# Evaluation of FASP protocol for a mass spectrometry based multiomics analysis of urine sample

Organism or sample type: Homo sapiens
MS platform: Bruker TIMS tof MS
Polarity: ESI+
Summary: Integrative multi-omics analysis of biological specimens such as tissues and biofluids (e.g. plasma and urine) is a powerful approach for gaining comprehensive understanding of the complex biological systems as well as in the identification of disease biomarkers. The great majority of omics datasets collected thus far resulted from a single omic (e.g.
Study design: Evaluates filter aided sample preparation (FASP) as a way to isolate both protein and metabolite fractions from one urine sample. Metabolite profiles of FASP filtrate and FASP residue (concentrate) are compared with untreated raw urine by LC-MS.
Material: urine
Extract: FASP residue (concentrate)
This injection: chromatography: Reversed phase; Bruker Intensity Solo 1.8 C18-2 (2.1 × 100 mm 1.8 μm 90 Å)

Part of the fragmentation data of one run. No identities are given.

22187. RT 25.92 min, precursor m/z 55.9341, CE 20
strong (>30%): 55.9341

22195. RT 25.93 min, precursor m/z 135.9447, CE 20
strong (>30%): 53.8169 89.8939 92.8263

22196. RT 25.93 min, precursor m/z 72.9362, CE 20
strong (>30%): 55.9335
medium (5-30%): 41.4306 52.4718

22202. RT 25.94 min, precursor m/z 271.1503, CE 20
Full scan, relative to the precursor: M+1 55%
strong (>30%): 43.0535 134.4638 242.9531
medium (5-30%): 74.7838 77.6238

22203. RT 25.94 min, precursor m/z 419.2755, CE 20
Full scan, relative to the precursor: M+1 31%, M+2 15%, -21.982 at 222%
strong (>30%): 247.9463 339.8607 419.2738
medium (5-30%): 302.7517

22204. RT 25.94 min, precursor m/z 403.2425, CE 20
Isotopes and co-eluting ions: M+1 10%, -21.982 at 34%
strong (>30%): 61.0387 146.9484 357.0073 403.2386
medium (5-30%): 42.9888 67.0542 343.0373

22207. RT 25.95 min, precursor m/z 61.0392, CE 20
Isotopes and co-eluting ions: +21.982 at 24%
strong (>30%): 42.5109

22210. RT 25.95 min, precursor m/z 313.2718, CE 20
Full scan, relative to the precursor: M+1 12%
strong (>30%): 45.0343 55.0545 115.9873
medium (5-30%): 43.9838 214.0251 288.1801 303.3646

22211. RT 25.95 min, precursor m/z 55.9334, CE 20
strong (>30%): 41.3750 52.9831

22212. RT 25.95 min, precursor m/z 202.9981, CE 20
strong (>30%): 55.0194 56.9417 59.0485 165.0114

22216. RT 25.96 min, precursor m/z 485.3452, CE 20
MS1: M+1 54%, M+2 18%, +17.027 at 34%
strong (>30%): 45.0335 180.0858 305.2249 347.1892 408.8504 485.3415
medium (5-30%): 170.9681 229.0702 237.9248 334.7651

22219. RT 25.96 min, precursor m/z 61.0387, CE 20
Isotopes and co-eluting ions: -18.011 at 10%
strong (>30%): 49.0744

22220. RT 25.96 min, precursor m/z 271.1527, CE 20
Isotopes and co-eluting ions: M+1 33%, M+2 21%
strong (>30%): 45.0314 72.0845 112.0202 112.9357 120.9522 135.1478 178.9277 254.2519 255.2436

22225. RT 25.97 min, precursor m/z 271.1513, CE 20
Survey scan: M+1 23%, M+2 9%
strong (>30%): 41.0385 45.0343 55.9336 119.0835 149.9082 150.9340 160.9145 204.9426 254.2450
medium (5-30%): 77.9898

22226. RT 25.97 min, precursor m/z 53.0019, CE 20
strong (>30%): 53.0014

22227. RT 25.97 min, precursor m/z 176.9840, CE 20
strong (>30%): 56.9656

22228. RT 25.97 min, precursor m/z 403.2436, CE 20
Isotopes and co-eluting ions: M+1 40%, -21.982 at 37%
strong (>30%): 403.2419
medium (5-30%): 198.0021 206.8750 219.8261 266.7166 286.7943 386.7837

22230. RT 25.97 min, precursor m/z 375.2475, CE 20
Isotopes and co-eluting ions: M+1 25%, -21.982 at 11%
strong (>30%): 375.2470
medium (5-30%): 194.8608 221.9824
weak (<5%): 105.8658 183.9429 218.9090 229.7367 248.0254

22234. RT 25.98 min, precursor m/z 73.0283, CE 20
strong (>30%): 55.9330

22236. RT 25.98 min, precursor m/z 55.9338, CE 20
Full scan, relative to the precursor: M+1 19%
strong (>30%): 55.9342

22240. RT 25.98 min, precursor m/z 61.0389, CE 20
strong (>30%): 43.9827
medium (5-30%): 43.2199

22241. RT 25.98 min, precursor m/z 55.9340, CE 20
strong (>30%): 55.9340

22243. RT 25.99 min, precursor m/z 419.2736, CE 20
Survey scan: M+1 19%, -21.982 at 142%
strong (>30%): 235.8329 239.8559 323.9517 419.2765
medium (5-30%): 113.0976 283.8236

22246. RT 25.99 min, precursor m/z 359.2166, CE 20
strong (>30%): 55.9324 298.1171 359.2180
medium (5-30%): 349.6624

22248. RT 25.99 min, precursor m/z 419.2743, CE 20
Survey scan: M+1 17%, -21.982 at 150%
strong (>30%): 43.0575 419.2710
medium (5-30%): 389.4528

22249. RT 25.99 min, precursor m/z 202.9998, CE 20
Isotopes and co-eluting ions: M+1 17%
strong (>30%): 84.9584 143.0835
medium (5-30%): 76.0025 166.0754

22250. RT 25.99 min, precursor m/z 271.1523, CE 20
strong (>30%): 57.0700 163.9537 254.2513
medium (5-30%): 160.9089 261.1782

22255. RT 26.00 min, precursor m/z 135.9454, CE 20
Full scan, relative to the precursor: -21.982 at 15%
strong (>30%): 42.0336 60.9855
medium (5-30%): 47.1902 58.0478 103.3517

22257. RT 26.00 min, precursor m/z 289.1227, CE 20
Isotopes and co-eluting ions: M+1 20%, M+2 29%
strong (>30%): 61.0398 126.9145 195.0127 271.2070
medium (5-30%): 49.0325 49.9536 155.8766 221.1097

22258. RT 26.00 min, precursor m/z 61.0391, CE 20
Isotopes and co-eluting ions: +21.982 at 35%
strong (>30%): 53.8319

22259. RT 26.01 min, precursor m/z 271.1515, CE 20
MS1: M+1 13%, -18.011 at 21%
strong (>30%): 45.0335 103.9518 134.9196
medium (5-30%): 55.9345 63.9606 139.8513 244.8426 253.8163

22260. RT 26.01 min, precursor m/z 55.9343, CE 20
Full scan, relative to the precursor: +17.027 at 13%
strong (>30%): 55.9349

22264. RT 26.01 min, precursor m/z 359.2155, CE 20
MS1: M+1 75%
strong (>30%): 97.0280 256.2070 301.0714 359.2169

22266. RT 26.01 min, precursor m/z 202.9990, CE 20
strong (>30%): 72.9371 84.9593
medium (5-30%): 100.2971 179.3547 180.3664

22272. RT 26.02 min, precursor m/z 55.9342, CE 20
strong (>30%): 55.9354

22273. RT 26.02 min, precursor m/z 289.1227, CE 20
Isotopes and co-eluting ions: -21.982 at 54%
strong (>30%): 105.0717 132.9584 270.2657
medium (5-30%): 67.1752 134.2733

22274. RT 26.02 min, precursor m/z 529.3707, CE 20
strong (>30%): 45.0357 178.1124 184.8994 307.8566 352.8048
medium (5-30%): 463.3285

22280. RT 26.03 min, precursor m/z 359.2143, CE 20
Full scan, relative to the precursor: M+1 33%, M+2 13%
strong (>30%): 233.9246 249.8884 341.3069
medium (5-30%): 81.9702

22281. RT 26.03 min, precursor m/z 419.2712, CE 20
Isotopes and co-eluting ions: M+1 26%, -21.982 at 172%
strong (>30%): 248.8951 419.2738
medium (5-30%): 261.0791 359.2162

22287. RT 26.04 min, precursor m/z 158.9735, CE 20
strong (>30%): 42.0345 55.9338

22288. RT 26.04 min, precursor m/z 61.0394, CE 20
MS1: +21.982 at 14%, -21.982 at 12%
strong (>30%): 43.8942

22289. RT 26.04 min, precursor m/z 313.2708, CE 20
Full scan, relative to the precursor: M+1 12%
strong (>30%): 133.9380 188.9088
medium (5-30%): 163.0762 233.1224

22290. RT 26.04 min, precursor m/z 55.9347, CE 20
strong (>30%): 55.9344
medium (5-30%): 46.9487 53.7454

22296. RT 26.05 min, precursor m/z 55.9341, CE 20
strong (>30%): 55.9338
medium (5-30%): 45.7439

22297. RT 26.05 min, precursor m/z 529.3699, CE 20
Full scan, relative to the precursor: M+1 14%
strong (>30%): 403.2266
medium (5-30%): 136.6193 159.5956 291.2259 392.6105 415.5393

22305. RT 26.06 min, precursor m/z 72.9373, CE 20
strong (>30%): 55.9333

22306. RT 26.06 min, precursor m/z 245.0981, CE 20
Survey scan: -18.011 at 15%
strong (>30%): 57.0703 99.0281 198.9856
medium (5-30%): 191.1967

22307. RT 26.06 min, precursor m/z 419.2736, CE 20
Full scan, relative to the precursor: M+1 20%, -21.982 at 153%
strong (>30%): 61.0385 82.9451 132.9884 159.0636 327.2214 327.3150 378.9907 419.2794

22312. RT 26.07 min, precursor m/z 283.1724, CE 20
strong (>30%): 44.0129 45.0342 55.0692 57.0700 70.0730 83.0864 179.0163
medium (5-30%): 49.3158 130.3512 200.1980

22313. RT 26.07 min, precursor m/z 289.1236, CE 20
strong (>30%): 71.0847 85.0991 130.9979 209.8739 247.0757 289.1232

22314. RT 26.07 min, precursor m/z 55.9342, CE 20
strong (>30%): 55.9333
medium (5-30%): 44.8553

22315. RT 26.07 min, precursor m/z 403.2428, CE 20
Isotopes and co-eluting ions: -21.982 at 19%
strong (>30%): 217.0899 295.2577 403.2419
medium (5-30%): 124.8986 328.6793

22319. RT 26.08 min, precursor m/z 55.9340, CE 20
strong (>30%): 55.9339

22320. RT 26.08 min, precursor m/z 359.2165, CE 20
strong (>30%): 41.0391 67.0544 161.0285 184.9418 225.8746 245.9601 283.8998 359.2206

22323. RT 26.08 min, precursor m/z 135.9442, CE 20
strong (>30%): 125.1781

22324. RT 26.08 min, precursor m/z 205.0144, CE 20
strong (>30%): 64.0512 89.7152 136.9521

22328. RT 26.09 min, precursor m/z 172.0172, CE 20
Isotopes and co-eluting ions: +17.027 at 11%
strong (>30%): 55.0541
medium (5-30%): 73.6141 100.9893 115.3080 147.9904

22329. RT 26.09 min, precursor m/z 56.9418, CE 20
strong (>30%): 55.9358 56.9642

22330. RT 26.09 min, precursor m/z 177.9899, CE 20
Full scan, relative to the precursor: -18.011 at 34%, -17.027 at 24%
strong (>30%): 55.9338
medium (5-30%): 96.7775 149.5701 150.7836

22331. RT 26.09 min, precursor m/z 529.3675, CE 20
strong (>30%): 45.0341 315.8474 469.9962
medium (5-30%): 80.9462 81.9702 129.8457 187.8602 264.0385 403.9740 478.1671

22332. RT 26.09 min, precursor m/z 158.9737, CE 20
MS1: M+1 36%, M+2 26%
strong (>30%): 55.9352 146.9716

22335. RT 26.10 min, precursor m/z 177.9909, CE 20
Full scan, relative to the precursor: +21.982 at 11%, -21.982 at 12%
strong (>30%): 55.9346 102.9413
medium (5-30%): 55.3590 64.9702

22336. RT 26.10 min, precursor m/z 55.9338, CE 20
strong (>30%): 55.9339
medium (5-30%): 53.2695

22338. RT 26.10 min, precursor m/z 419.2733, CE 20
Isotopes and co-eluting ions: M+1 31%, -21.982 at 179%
strong (>30%): 43.0537 69.0691 167.0373 287.8887 419.2741

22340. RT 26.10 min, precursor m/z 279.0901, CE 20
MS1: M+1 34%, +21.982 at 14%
strong (>30%): 43.0189 70.9539 71.9290 72.9354 100.9685 117.9341 122.9982 144.9549 176.9840 218.9318

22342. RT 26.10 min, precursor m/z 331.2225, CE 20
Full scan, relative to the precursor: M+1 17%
strong (>30%): 43.0526 55.9353 57.0805 102.9475 147.9808 160.9090 166.9349 240.9084 271.8726 331.2193

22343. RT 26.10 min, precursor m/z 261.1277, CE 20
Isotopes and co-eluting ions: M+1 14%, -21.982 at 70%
strong (>30%): 56.9336 72.9376 134.9729 146.0272 170.9759 261.1300
medium (5-30%): 50.9528

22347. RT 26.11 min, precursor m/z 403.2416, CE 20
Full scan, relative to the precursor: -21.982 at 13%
strong (>30%): 56.9442 160.1180 344.7974 403.2457
medium (5-30%): 92.9081 226.7733 321.1265 375.3703 379.1007

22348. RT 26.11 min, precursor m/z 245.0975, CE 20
strong (>30%): 53.0371 128.9837 157.9652 184.9583 224.8576
medium (5-30%): 146.8302

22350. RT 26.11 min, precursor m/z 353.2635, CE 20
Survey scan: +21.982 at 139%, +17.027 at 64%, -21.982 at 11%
strong (>30%): 43.0553 45.0328 73.0310 89.0584 217.9313 250.9798
medium (5-30%): 71.0872 87.1173 119.9358 122.9060

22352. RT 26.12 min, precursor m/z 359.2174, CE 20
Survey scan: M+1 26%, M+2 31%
strong (>30%): 55.0540
medium (5-30%): 161.8731 171.8900 244.0562

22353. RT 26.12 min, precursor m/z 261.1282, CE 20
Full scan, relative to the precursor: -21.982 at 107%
strong (>30%): 84.9613 202.9312 261.1284
medium (5-30%): 93.9442 178.2114 239.7539

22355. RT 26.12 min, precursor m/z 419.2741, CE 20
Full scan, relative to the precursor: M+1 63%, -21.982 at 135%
strong (>30%): 201.9207 287.1239 377.9147 419.2701
medium (5-30%): 172.8144 250.2234 286.6932

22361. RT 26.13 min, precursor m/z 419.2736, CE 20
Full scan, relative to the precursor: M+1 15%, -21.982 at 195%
strong (>30%): 69.0340 83.0207 338.2343 358.8712 359.2146 360.2208 400.8611 419.2772
medium (5-30%): 61.9752

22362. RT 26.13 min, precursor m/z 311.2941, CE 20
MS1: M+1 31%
strong (>30%): 45.0335 59.0336 61.0383 71.0885 115.0598 202.0658 208.9556 210.0040
medium (5-30%): 76.9164 218.9835

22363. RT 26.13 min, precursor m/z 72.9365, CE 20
strong (>30%): 55.9336
medium (5-30%): 42.3318

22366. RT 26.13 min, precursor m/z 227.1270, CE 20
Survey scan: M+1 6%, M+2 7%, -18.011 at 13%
strong (>30%): 43.0538 45.0400 46.0656
medium (5-30%): 168.9200 170.9516

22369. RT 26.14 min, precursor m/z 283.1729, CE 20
strong (>30%): 43.0532 45.0342 46.0364 69.0690
medium (5-30%): 81.0730 95.0518 95.1301 107.0172 148.9465 208.1767

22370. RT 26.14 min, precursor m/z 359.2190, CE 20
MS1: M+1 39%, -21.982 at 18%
strong (>30%): 57.0688 61.0395 211.8811 246.9327 359.2229
medium (5-30%): 160.9745 356.4133

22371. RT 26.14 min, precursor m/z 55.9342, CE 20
strong (>30%): 55.9359
medium (5-30%): 47.1740 52.7888

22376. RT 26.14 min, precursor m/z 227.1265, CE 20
strong (>30%): 41.0388 158.0974
medium (5-30%): 203.0789

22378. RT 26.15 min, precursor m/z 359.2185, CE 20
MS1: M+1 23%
strong (>30%): 55.9326 243.9684 282.9897 341.9468
medium (5-30%): 58.0382

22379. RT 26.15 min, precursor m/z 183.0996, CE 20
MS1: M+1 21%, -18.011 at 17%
strong (>30%): 62.9812
medium (5-30%): 49.7904 60.9893 88.0911

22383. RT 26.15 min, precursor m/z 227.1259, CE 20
strong (>30%): 184.9693
medium (5-30%): 71.7888 81.5155 93.6519 133.4814 148.3578

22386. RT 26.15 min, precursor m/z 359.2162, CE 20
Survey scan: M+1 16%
strong (>30%): 43.0539
medium (5-30%): 224.8272 254.9394

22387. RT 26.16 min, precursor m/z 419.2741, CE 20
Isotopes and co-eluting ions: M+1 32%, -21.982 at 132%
strong (>30%): 61.0405 189.0947 266.8354 419.2692

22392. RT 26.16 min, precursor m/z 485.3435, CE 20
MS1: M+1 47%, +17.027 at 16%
strong (>30%): 45.0352 71.0857 131.0020 206.9312 249.1213
medium (5-30%): 248.8727 281.7646 305.8777 375.8516 441.3018

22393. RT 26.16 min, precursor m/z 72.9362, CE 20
strong (>30%): 55.9346 72.9371

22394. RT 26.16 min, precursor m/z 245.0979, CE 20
strong (>30%): 51.9435 57.0686
medium (5-30%): 116.8524 199.1427

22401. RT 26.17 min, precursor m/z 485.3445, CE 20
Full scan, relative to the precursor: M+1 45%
strong (>30%): 45.0336 271.1493 318.2463 383.8745
medium (5-30%): 252.1564 257.9345

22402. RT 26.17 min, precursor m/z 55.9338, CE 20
strong (>30%): 55.9343

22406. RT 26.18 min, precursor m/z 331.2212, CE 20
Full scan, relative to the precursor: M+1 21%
strong (>30%): 41.0398 59.0485 71.0859 130.9760 145.9646 150.9993 174.0332 230.0434 249.9204 331.2236

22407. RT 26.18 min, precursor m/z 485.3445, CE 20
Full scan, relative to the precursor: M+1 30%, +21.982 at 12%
strong (>30%): 45.0330 165.0869 217.9035 221.1337 247.9259 309.8263 359.1991
medium (5-30%): 41.0330 350.3858

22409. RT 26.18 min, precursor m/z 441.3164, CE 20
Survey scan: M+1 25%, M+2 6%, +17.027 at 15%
strong (>30%): 45.0334 271.1529 291.2305 316.1796 380.9242
medium (5-30%): 53.0472 257.9042 281.0528 312.3435 416.8154

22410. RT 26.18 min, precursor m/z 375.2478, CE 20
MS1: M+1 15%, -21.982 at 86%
strong (>30%): 375.2491
medium (5-30%): 63.0089 165.0400 310.2747

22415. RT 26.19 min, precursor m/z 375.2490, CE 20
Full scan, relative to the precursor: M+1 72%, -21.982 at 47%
strong (>30%): 375.2473
medium (5-30%): 40.0258 43.0536 59.0473 237.9512 249.1054
weak (<5%): 270.7773

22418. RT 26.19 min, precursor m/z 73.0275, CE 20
strong (>30%): 45.8800

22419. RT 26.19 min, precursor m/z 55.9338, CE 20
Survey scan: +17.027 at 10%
strong (>30%): 55.9344
medium (5-30%): 40.6473

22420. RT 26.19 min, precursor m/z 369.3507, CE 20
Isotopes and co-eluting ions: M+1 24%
strong (>30%): 45.0332 145.8980
medium (5-30%): 216.2752 273.9939 330.9228 369.3506

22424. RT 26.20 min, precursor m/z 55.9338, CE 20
strong (>30%): 55.9339
medium (5-30%): 53.6717
